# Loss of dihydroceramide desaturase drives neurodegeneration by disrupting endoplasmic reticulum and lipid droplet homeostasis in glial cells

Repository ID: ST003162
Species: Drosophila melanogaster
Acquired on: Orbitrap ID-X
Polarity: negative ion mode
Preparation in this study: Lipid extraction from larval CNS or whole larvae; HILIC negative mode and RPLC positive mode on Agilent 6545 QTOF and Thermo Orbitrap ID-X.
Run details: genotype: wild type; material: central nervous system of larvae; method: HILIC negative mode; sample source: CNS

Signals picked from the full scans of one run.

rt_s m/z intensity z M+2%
798 146.036 2.3e3 - -
798 122.036 2.0e3 - -
798 147.030 2.0e3 - -
798 155.036 1.9e3 - -
799 68.014 1.7e4 - -
799 89.024 1.6e4 - -
799 112.004 3.5e3 - -
799 85.029 3.0e3 - -
799 93.035 2.7e3 - -
799 122.967 2.1e3 - -
799 157.087 2.1e3 - -
801 74.994 4.8e3 - -
801 117.929 3.0e3 - -
801 81.046 1.9e3 - -
803 74.025 2.4e4 - -
803 134.047 1.0e4 - -
803 112.052 6.9e3 - -
803 166.957 4.1e3 - -
803 124.040 3.5e3 - -
803 116.959 2.8e3 - -
803 135.056 2.2e3 - -
803 160.949 1.9e3 - -
805 94.993 1.2e4 - -
805 95.980 5.6e3 - -
805 130.051 4.2e3 - -
805 129.056 3.3e3 - -
805 86.025 3.0e3 - -
805 116.934 3.0e3 - -
805 142.041 2.9e3 - -
805 141.030 2.7e3 - -
805 113.024 2.0e3 - -
805 151.051 1.9e3 - -
805 108.045 1.9e3 - -
805 158.950 1.9e3 - -
807 88.040 1.0e4 1 -
807 136.051 3.7e3 - -
807 112.040 3.4e3 - -
807 103.015 3.2e3 - -
807 155.046 3.1e3 - -
807 115.040 3.1e3 - -
807 105.046 2.6e3 - -
807 132.057 2.4e3 - -
809 89.024 1.8e4 - -
809 102.056 3.8e3 - -
809 123.056 3.5e3 - -
809 88.988 3.1e3 - -
809 191.020 2.5e3 - -
811 78.959 5.1e3 - -
811 107.025 4.4e3 - -
811 74.994 4.4e3 - -
811 106.041 3.9e3 - -
811 131.035 2.4e3 - -
811 107.050 2.3e3 - -
811 115.051 2.3e3 - -
811 143.108 2.1e3 - -
811 158.082 1.9e3 - -
813 93.019 5.6e3 - -
813 173.495 4.4e3 - -
813 100.040 3.9e3 - -
813 124.040 3.8e3 - -
813 108.020 3.0e3 - -
813 117.046 2.0e3 - -
815 132.020 4.6e3 - -
815 155.046 2.7e3 - -
815 71.014 2.0e3 - -
817 74.024 5.7e3 - -
817 76.970 3.8e3 - -
817 88.988 2.8e3 - -
817 86.025 2.7e3 - -
817 116.934 2.6e3 - -
819 98.025 2.5e4 - -
819 93.008 2.4e4 - -
819 134.047 8.7e3 - -
819 255.229 7.8e3 - -
819 138.031 5.3e3 - -
819 118.041 3.8e3 - -
819 139.051 3.3e3 - -
819 142.041 2.8e3 - -
819 132.057 2.6e3 - -
819 105.046 2.5e3 - -
819 144.057 2.5e3 - -
819 157.087 2.4e3 - -
819 194.869 2.1e3 - -
819 147.030 1.9e3 - -
819 200.953 1.9e3 - -
819 127.015 1.8e3 - -
821 113.036 1.9e4 - -
821 68.014 1.5e4 - -
821 106.041 4.0e3 - -
821 129.019 2.7e3 - -
821 150.056 2.5e3 - -
821 125.024 2.2e3 - -
823 94.993 1.3e4 - -
823 102.056 4.1e3 - -
823 110.025 3.2e3 - -
823 94.030 3.0e3 - -
824 112.984 5.3e3 - -
824 125.900 4.6e3 - -
824 164.072 3.7e3 - -
824 120.057 3.4e3 - -
824 81.046 1.9e3 - -
824 171.139 1.9e3 - -
826 194.906 1.0e4 - -
826 99.926 8.3e3 - -
826 116.025 3.9e3 - -
826 111.056 3.8e3 - -
826 127.051 3.1e3 - -
826 85.029 3.0e3 - -
829 86.025 3.2e3 - -
829 115.040 3.0e3 - -
829 191.020 2.8e3 - -
829 157.949 2.3e3 - -
829 134.061 1.9e3 - -
829 116.959 1.8e3 - -
831 74.025 2.2e4 - -
831 114.936 4.5e3 - -
831 125.035 3.8e3 - -
831 87.045 3.1e3 - -
831 122.025 2.7e3 - -
832 91.030 1.9e4 - -
832 134.047 1.1e4 - -
832 110.025 3.2e3 - -
832 93.034 2.5e3 - -
832 143.071 2.1e3 - -
832 116.934 2.0e3 - -
832 154.026 2.0e3 - -
834 94.993 1.5e4 - -
834 93.019 6.6e3 - -
834 125.900 4.2e3 - -
834 112.004 3.3e3 - -
834 120.057 2.8e3 - -
834 142.041 2.3e3 - -
834 115.051 2.2e3 - -
836 194.906 7.1e3 - -
836 91.029 4.0e3 - -
836 116.025 3.6e3 - -
836 150.989 1.9e3 - -
838 108.020 3.3e3 - -
838 93.035 2.4e3 - -
838 143.036 2.4e3 - -
838 113.024 2.1e3 - -
838 147.030 1.9e3 - -
840 350.921 2.3e4 - -
840 89.024 1.8e4 - -
840 116.035 1.1e4 - -
840 106.041 4.4e3 - -
840 107.025 3.7e3 - -
840 137.035 3.6e3 - -
840 127.051 3.3e3 - -
840 141.030 3.0e3 - -
840 118.041 3.0e3 - -
840 191.020 2.9e3 - -
840 151.051 2.1e3 - -
840 216.922 2.1e3 - -
840 158.082 2.0e3 - -
840 132.057 2.0e3 - -
840 160.025 2.0e3 - -
840 157.087 2.0e3 - -
840 158.036 2.0e3 - -
840 169.098 1.9e3 - -
842 74.025 2.2e4 - -
842 117.019 4.5e3 - -
842 132.020 4.1e3 - -
842 155.046 3.3e3 - -
842 396.861 2.7e3 - -
842 127.015 2.5e3 - -
842 283.259 2.0e3 - -
844 157.052 6.8e3 - -
844 88.004 5.0e3 - -
844 130.051 4.3e3 - -
844 96.009 4.0e3 - -
844 85.029 3.5e3 - -
844 112.040 3.2e3 - -
846 98.967 3.6e3 - -
846 150.056 2.5e3 - -
848 74.994 6.1e3 - -
848 96.960 5.8e3 - -
848 93.019 5.6e3 - -
848 78.959 4.6e3 - -
848 115.051 2.1e3 - -
848 142.041 2.0e3 - -
848 67.030 2.0e3 - -
850 94.993 2.3e4 - -
850 94.992 4.5e3 - -
850 164.072 3.4e3 - -
852 74.025 2.2e4 - -
852 103.015 3.0e3 - -
854 100.040 4.3e3 - -
854 137.035 3.6e3 - -
854 118.041 2.9e3 - -
854 125.035 2.9e3 - -
854 116.025 2.5e3 - -
854 73.029 2.1e3 - -
854 99.926 2.0e3 - -
856 93.019 6.0e3 - -
856 143.035 3.2e3 - -
856 139.051 2.7e3 - -
856 143.108 2.2e3 - -
856 81.046 1.9e3 - -
858 150.989 2.4e3 - -
